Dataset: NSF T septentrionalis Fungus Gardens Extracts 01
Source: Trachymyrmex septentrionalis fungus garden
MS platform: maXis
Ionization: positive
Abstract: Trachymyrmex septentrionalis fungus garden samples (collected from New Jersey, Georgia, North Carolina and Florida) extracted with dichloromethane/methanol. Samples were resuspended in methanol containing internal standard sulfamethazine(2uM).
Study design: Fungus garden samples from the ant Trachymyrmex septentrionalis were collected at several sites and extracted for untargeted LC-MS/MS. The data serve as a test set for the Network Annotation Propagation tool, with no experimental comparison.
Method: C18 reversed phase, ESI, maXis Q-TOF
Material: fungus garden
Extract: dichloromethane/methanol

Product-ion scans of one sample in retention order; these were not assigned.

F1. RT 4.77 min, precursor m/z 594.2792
Peak m/z;Rel. Int. %
179.0344;2.98
226.1291;3.22
244.0999;4.24
248.1218;2.64
253.1198;2.98
266.1366;3.07
274.8941;3.46
295.1019;3.07
339.1329;2.71
371.1752;2.80
432.2175;3.49
450.5342;2.83
464.1314;3.25
476.2528;43.85
477.2519;10.19
477.3098;3.37
478.2518;2.67
490.2021;2.55
493.2304;2.71
504.2622;2.62
506.2794;3.01
516.3541;2.89
519.7495;2.64
532.0038;2.55
562.2861;2.71
564.2947;2.55
592.2570;3.12
594.2815;100.00

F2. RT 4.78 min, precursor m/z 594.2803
Peak m/z;Rel. Int. %
215.0866;6.62
239.1226;7.26
267.1291;5.73
272.0883;6.05
299.0898;7.26
301.9660;6.54
323.1124;5.73
334.9923;6.13
347.0042;7.10
386.2550;9.12
431.2507;7.51
447.1774;8.15
467.0460;6.29
476.2539;42.70
478.2689;11.14
488.7032;7.51
490.2324;9.84
514.0531;10.41
529.2263;7.34
532.4029;6.62
536.2545;5.89
551.3531;7.83
564.2924;6.05
573.3101;9.92
576.2309;6.62
591.2825;6.86
592.2969;17.92
594.2774;100.00

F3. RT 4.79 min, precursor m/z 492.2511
Peak m/z;Rel. Int. %
190.0783;8.68
200.1088;11.71
224.0738;11.30
247.9651;11.93
251.0643;13.39
257.0122;8.47
261.1369;8.26
271.0738;9.63
278.7841;11.19
327.0549;8.06
336.1323;8.79
337.9207;8.58
344.1705;10.04
349.1156;11.09
415.2051;12.87
424.1727;8.58
431.1964;98.00
432.2061;20.61
433.2090;21.24
434.2043;9.20
436.2399;10.14
446.2379;15.80
447.1895;9.31
447.2401;9.73
462.2187;10.25
463.2358;8.58
476.2499;10.88
492.2488;100.00

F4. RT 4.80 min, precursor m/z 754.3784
Peak m/z;Rel. Int. %
184.0724;13.57
215.1444;10.13
228.1024;10.24
235.1453;11.42
242.1150;58.20
243.1231;13.15
383.1660;11.64
426.2321;25.32
458.2881;13.04
459.2779;15.31
472.2480;18.32
473.2498;18.21
478.2723;10.13
488.1988;14.66
488.4904;11.96
509.7954;10.78
524.2748;17.99
528.3213;13.04
542.2915;11.42
543.2878;11.96
544.2333;10.56
560.2958;100.00
561.2997;29.20
562.3128;10.46
584.3015;13.57
610.1057;10.99
704.3398;10.99
711.9456;14.98

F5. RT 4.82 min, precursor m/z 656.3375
Peak m/z;Rel. Int. %
185.0699;7.65
200.1029;7.56
201.1078;11.97
201.9863;8.01
246.0831;8.19
282.1887;7.83
374.1957;7.29
378.1935;9.45
393.7135;8.82
401.7386;9.18
416.2076;8.19
417.2060;7.74
425.2580;7.38
439.1410;12.15
451.0008;7.74
484.2954;8.01
506.2324;8.37
536.2934;88.48
537.2893;22.23
538.2904;7.83
577.2913;12.15
578.3086;8.28
589.7371;8.01
595.3616;8.64
599.3201;8.10
635.2921;7.74
639.3208;9.00
656.3333;100.00

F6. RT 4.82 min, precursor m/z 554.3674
Peak m/z;Rel. Int. %
173.1318;3.56
184.0764;5.44
205.1090;6.24
236.1490;39.99
237.1585;3.85
270.0685;3.25
328.6509;4.93
331.1987;21.01
350.1215;3.28
420.2003;3.88
440.1312;4.10
445.2021;6.16
465.2728;3.31
475.2226;9.15
476.2428;3.19
477.2348;3.85
487.3185;3.90
492.2580;3.96
504.3304;100.00
505.3294;16.76
506.3324;5.04
522.3414;31.45
523.2958;3.70
523.3418;12.23
534.2620;3.79
552.2749;4.33
552.3074;5.47
554.3666;12.14

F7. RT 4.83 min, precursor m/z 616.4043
Peak m/z;Rel. Int. %
195.0850;22.69
218.1577;23.90
223.1287;21.89
236.1496;100.00
331.1991;33.94
336.1666;22.29
345.2172;31.52
361.1474;21.89
374.2123;25.90
398.2183;19.48
400.2237;36.74
407.2280;20.89
430.2470;21.48
439.2598;19.08
452.2630;58.84
476.2616;23.29
484.1800;20.08
503.3387;18.68
520.3251;26.29
521.3247;20.68
522.3199;18.68
534.3370;31.52
552.3546;61.43
553.3641;26.29
564.2225;20.28
589.2564;22.69
598.2092;18.47
601.3132;19.27

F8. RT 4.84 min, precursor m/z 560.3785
Peak m/z;Rel. Int. %
184.0736;9.54
236.1484;70.70
237.1547;8.50
250.1252;10.86
298.9842;8.12
324.9735;8.12
373.6751;9.16
390.2458;22.75
391.2512;8.12
417.2166;19.92
423.2729;19.54
459.2894;8.69
460.2558;10.86
466.3686;10.48
472.7304;9.35
475.2599;13.12
487.2594;13.04
503.2656;10.48
503.3696;8.03
510.3452;29.27
511.3399;10.77
522.7430;9.82
523.1725;10.01
528.3562;10.48
529.3546;19.08
542.3668;10.67
543.0689;7.93
560.3854;100.00

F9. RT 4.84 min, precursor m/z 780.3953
Peak m/z;Rel. Int. %
184.0725;10.61
210.0888;9.12
226.1211;7.38
261.0281;7.71
281.0589;7.96
307.0141;8.87
369.0630;7.38
394.1766;8.21
478.7149;10.28
479.2869;7.30
508.1779;6.96
533.2848;7.21
560.3066;26.12
561.3090;14.84
578.2857;8.12
600.1693;7.13
602.3113;9.37
621.3047;8.21
647.8373;9.37
693.9844;9.87
721.5233;8.37
722.3531;100.00
723.3651;43.95
724.3578;26.61
726.3578;9.62
730.3764;9.04
744.2699;7.13
776.4324;7.13

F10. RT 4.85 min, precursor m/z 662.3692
Peak m/z;Rel. Int. %
183.1188;6.49
201.1291;17.00
240.1385;18.07
253.1575;7.14
254.1183;13.24
255.1389;6.49
256.1320;6.66
268.1362;13.66
269.1389;5.98
272.1233;6.28
312.1599;8.64
356.1948;9.05
422.2487;14.61
438.2471;5.70
440.2534;11.30
454.2665;6.62
493.2998;7.07
508.2838;11.03
560.3103;7.95
571.3207;7.95
584.3451;7.51
586.3151;100.00
587.3173;38.48
588.3226;8.53
630.3418;6.21
631.3366;8.81
643.3820;12.77
662.3669;23.32

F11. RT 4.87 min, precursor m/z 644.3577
Peak m/z;Rel. Int. %
173.1335;17.90
183.1156;32.35
201.1281;28.98
235.1487;31.76
236.1106;14.79
238.1230;18.21
239.1301;19.19
240.1364;45.24
241.1408;18.65
253.1597;19.74
254.1146;48.12
255.1213;14.51
266.1519;14.03
268.1318;26.49
271.1717;23.55
318.1848;21.31
422.2477;33.01
440.2550;63.67
470.2688;14.73
492.2878;17.72
508.2877;14.36
510.3018;31.54
540.3121;17.61
541.3128;16.10
558.3196;20.67
586.3203;100.00
587.3223;47.19
627.3374;17.46

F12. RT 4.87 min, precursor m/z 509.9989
Peak m/z;Rel. Int. %
192.1416;28.25
277.2169;18.41
341.1898;19.84
342.1877;22.69
353.1888;37.30
354.1875;26.51
388.1899;16.03
395.4794;16.50
410.2052;19.04
412.0551;20.15
419.1941;81.74
420.2001;63.18
429.1434;15.55
431.1941;16.82
433.2365;15.39
442.4954;21.26
449.2042;38.26
450.2120;19.68
451.2127;16.66
452.2805;16.98
462.2381;59.86
463.2338;56.20
464.2200;17.77
478.2412;19.36
480.2460;43.48
481.2509;23.01
507.2531;21.74
508.2463;100.00

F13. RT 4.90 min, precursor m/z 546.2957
Peak m/z;Rel. Int. %
476.2532;100.00
477.2558;27.83
478.2608;7.44
546.2913;10.27

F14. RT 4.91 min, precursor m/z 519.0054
Peak m/z;Rel. Int. %
188.1531;14.73
218.1322;16.94
218.1600;13.50
219.1784;12.81
227.1429;11.71
228.1048;11.16
236.1355;11.43
265.0752;12.40
265.1284;11.02
285.9252;12.95
307.9915;12.40
317.0981;11.98
325.6870;17.63
368.4549;11.85
386.4739;14.33
395.4702;15.70
395.8870;13.50
403.1562;14.88
424.4826;14.47
433.4738;15.43
433.9905;15.01
442.4814;17.21
445.2900;11.85
451.9940;11.30
456.2938;11.98
462.2426;14.18
476.2563;100.00
477.2593;15.43

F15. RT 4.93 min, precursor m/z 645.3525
Peak m/z;Rel. Int. %
184.0780;4.45
209.1136;3.21
233.1083;3.04
237.1721;3.32
253.1546;3.58
436.2378;3.24
453.2491;4.34
511.2972;38.04
512.2986;9.64
513.3012;4.73
557.2997;10.23
558.3069;3.55
560.2883;5.80
563.3218;5.86
569.2961;3.44
581.3336;29.91
582.3408;17.08
583.3446;3.52
587.3129;7.75
599.3448;10.93
600.3614;3.02
602.7943;3.63
609.3366;7.04
627.3395;86.13
628.3414;34.79
629.2648;3.61
629.3491;12.71
645.3539;100.00

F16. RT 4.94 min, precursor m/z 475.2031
Peak m/z;Rel. Int. %
185.0726;7.33
197.0951;31.35
207.0177;9.35
207.0851;10.52
225.0901;100.00
227.0998;6.59
233.1027;10.94
235.0605;8.61
249.1097;10.41
251.1922;7.12
260.1355;7.86
270.0548;34.96
271.2377;10.20
294.1466;6.48
318.1384;10.84
327.1678;8.07
375.2549;8.39
376.0994;20.83
377.6810;7.97
383.0393;11.90
403.1348;7.97
414.9602;7.76
417.2153;8.50
422.2053;8.18
430.2971;7.01
440.9941;8.72
450.2749;8.82
472.2361;8.18

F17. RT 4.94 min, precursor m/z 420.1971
Peak m/z;Rel. Int. %
184.0718;3.96
204.1055;5.43
205.1209;3.36
214.0918;3.58
215.1364;5.37
223.1484;4.23
236.1209;4.23
236.1615;4.29
240.2295;15.14
242.0966;6.51
261.0907;4.78
275.0853;6.08
281.2162;3.20
284.1101;4.50
292.2059;3.58
307.1337;4.39
309.1338;3.58
336.2679;2.55
336.3050;3.85
346.8076;4.94
365.1745;4.83
384.2610;3.63
399.1177;3.91
404.2216;5.05
405.3309;6.24
413.0335;4.45
418.1913;2.77
420.1927;100.00

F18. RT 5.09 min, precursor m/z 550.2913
Peak m/z;Rel. Int. %
190.0482;8.65
204.1060;5.23
216.0818;5.40
227.1347;4.76
229.0689;5.52
230.0733;11.16
233.1486;5.75
249.0554;4.24
255.1148;5.00
280.1776;6.10
282.1192;6.68
291.0984;5.81
294.2148;5.35
387.0210;5.00
412.2588;4.82
441.1685;8.95
456.7045;5.11
459.1546;7.56
476.2512;50.05
477.2770;6.45
495.3566;4.65
496.2682;8.48
504.3332;7.90
515.2983;4.65
522.3490;7.15
547.2540;10.63
548.2753;6.34
550.2916;100.00

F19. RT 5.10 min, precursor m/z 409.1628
Peak m/z;Rel. Int. %
214.1375;11.30
242.0540;14.84
243.0875;10.79
245.1003;12.31
257.0289;11.13
262.1174;14.16
267.0876;15.86
270.0049;9.95
297.1975;15.52
312.3098;12.14
316.1715;11.63
317.1195;21.75
323.1806;7.25
333.1705;13.66
345.2125;9.78
353.0643;10.28
353.1760;19.06
358.0637;14.33
394.2213;7.59
407.1884;4.39
409.1646;100.00

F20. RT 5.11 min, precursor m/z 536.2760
Peak m/z;Rel. Int. %
184.0729;13.97
200.0630;10.68
202.1242;67.93
209.1302;10.00
214.1254;13.63
218.1372;15.22
236.1484;21.70
244.0975;30.23
252.8850;10.22
317.1203;11.02
347.0771;12.38
347.2043;12.38
348.1635;13.75
365.8552;10.68
376.0766;12.73
388.1469;11.13
430.7190;9.66
445.2130;42.03
446.1958;10.91
446.2367;13.97
455.2599;12.61
462.2376;35.57
463.2395;16.92
465.7897;11.24
482.0110;10.00
533.2341;10.45
534.2640;26.36
536.2775;100.00

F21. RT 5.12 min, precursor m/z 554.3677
Peak m/z;Rel. Int. %
176.1580;3.93
215.1029;4.08
228.1374;3.55
236.1483;100.00
237.1521;12.05
251.1501;3.51
269.2166;3.74
271.1979;4.38
279.1685;5.44
285.0824;3.59
331.1977;20.06
347.2197;4.12
370.2259;4.61
395.1673;4.12
396.0558;4.65
417.2623;4.46
418.1170;3.93
446.2568;3.40
486.3246;6.20
499.2263;3.44
504.3305;60.06
505.3343;21.80
506.3244;4.38
508.3498;3.67
522.3452;24.67
523.3264;5.06
525.3521;3.85
554.3675;3.67

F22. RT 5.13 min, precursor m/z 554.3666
Peak m/z;Rel. Int. %
173.1326;4.52
179.1409;3.64
189.1265;6.95
213.1239;3.87
226.1402;3.72
236.1493;100.00
237.1496;17.96
249.9235;3.83
269.1942;3.83
302.2384;4.33
331.1985;16.32
332.2138;5.08
333.7096;3.87
377.2185;3.80
380.2197;3.64
412.2710;5.88
414.1987;10.17
420.2142;3.83
426.2206;3.60
430.3449;3.64
448.2631;4.86
486.3235;9.22
497.2094;4.48
504.3319;80.57
505.3362;34.01
506.3375;7.44
522.3362;26.98
536.3553;10.51

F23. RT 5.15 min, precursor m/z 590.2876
Peak m/z;Rel. Int. %
231.1382;9.90
242.1348;9.77
247.1424;10.03
269.9933;10.28
275.1893;9.77
295.9786;13.28
306.9435;11.40
310.0809;11.03
311.0371;10.90
334.1360;10.65
385.2079;10.90
405.1807;33.59
417.2191;10.40
423.1762;10.28
435.4250;12.41
435.8058;10.90
462.7311;10.03
475.2030;10.28
479.0256;10.65
483.3524;11.15
489.2096;12.90
520.1353;14.28
530.2545;10.03
532.2507;14.42
543.1897;12.28
560.2979;13.54
562.2455;11.03
590.2869;100.00

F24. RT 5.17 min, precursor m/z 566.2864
Peak m/z;Rel. Int. %
184.0693;11.74
225.0059;6.70
236.1507;8.42
244.0962;5.63
246.1503;5.10
246.2057;6.40
273.1266;6.11
287.1048;9.42
298.1353;5.16
323.1404;6.28
325.1987;4.92
402.0949;5.93
419.1975;6.23
424.2180;6.99
435.1394;5.04
448.1563;5.93
465.0880;6.34
476.2527;42.26
477.2415;8.24
504.3316;60.84
508.2646;6.82
509.2446;6.23
527.3300;5.75
532.2401;5.45
533.8567;6.46
536.3179;5.63
536.3814;5.28
566.2878;100.00

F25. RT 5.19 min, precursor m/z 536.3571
Peak m/z;Rel. Int. %
184.0742;56.30
185.0810;11.69
235.1178;9.65
236.1491;87.74
299.9212;12.60
300.1359;11.24
304.2567;14.87
312.1907;10.33
331.1988;33.94
353.1884;9.19
354.2044;10.10
370.0952;10.22
372.2361;9.19
381.1071;10.22
381.2370;9.65
382.1953;9.53
401.8835;10.56
419.1485;10.22
425.1693;9.42
433.1654;9.88
486.3257;18.62
504.3299;100.00
505.3332;18.27
506.2612;21.45
507.3419;10.22
512.2272;10.56
518.1136;10.10
536.3523;12.60

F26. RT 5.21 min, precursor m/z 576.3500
Peak m/z;Rel. Int. %
250.1185;39.38
251.1232;4.10
266.1122;100.00
267.1155;15.86
294.1055;25.17
351.6521;3.47
353.1801;30.69
354.1816;6.79
467.2433;9.07
473.2852;12.05
474.2952;3.39
476.2527;13.32
485.2531;3.13
489.2807;44.82
490.2871;21.46
499.2569;4.69
560.2665;3.65
576.3547;3.96

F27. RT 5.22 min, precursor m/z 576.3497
Peak m/z;Rel. Int. %
250.1155;28.52
263.1212;5.40
266.1128;100.00
267.1165;16.89
273.9909;4.93
294.1102;21.88
334.1364;4.63
351.1248;6.98
353.1785;31.84
357.2048;5.51
389.2084;4.99
393.1968;5.10
413.1416;5.04
433.2072;4.57
446.7389;5.81
453.1065;4.81
467.2409;7.33
471.1827;9.03
473.2876;12.61
474.2988;9.97
476.2574;8.45
485.2426;5.04
489.2813;74.71
490.2774;21.47
493.1783;5.57
527.2562;5.87
556.2103;4.99
576.3495;8.50

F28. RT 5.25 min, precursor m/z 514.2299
Peak m/z;Rel. Int. %
215.0765;8.98
219.1193;7.29
219.1518;9.54
231.1228;6.64
233.9673;6.74
236.1469;44.90
252.1754;6.92
269.1196;7.20
270.1055;6.74
277.2253;9.45
280.0441;6.83
280.0599;8.33
309.1042;9.45
322.0475;13.48
339.2241;7.29
340.6738;8.42
397.9240;6.64
412.8580;7.86
432.9887;7.95
433.2079;7.95
434.2000;14.50
451.2266;8.23
465.2617;8.80
494.3413;22.36
509.3047;8.04
511.2454;10.85
512.2681;11.41
514.2267;100.00

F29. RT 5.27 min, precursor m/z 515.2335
Peak m/z;Rel. Int. %
184.0735;41.77
202.0627;49.35
207.1472;72.16
217.1197;45.56
225.0748;55.04
237.1485;100.00
251.1499;50.62
262.9837;62.03
267.1901;46.83
274.9117;53.79
294.0220;85.43
302.0991;96.15
324.2433;75.95
328.0331;43.66
336.0630;75.30
350.0197;45.56
366.6828;57.58
378.0938;59.48
387.2076;48.07
416.1436;68.96
433.2218;60.72
453.2192;53.79
467.2410;93.66
476.3240;65.82
492.2451;44.93
495.3499;44.28
497.2903;47.45
512.2605;67.06

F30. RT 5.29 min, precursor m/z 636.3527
Peak m/z;Rel. Int. %
184.1110;4.89
210.0918;5.10
212.1063;4.69
286.1434;100.00
287.1472;16.81
426.2419;9.17
427.2479;3.28
472.2472;10.60
496.2813;4.64
502.2966;5.12
542.2889;9.19
543.2949;3.56
560.3012;28.86
561.3016;11.85
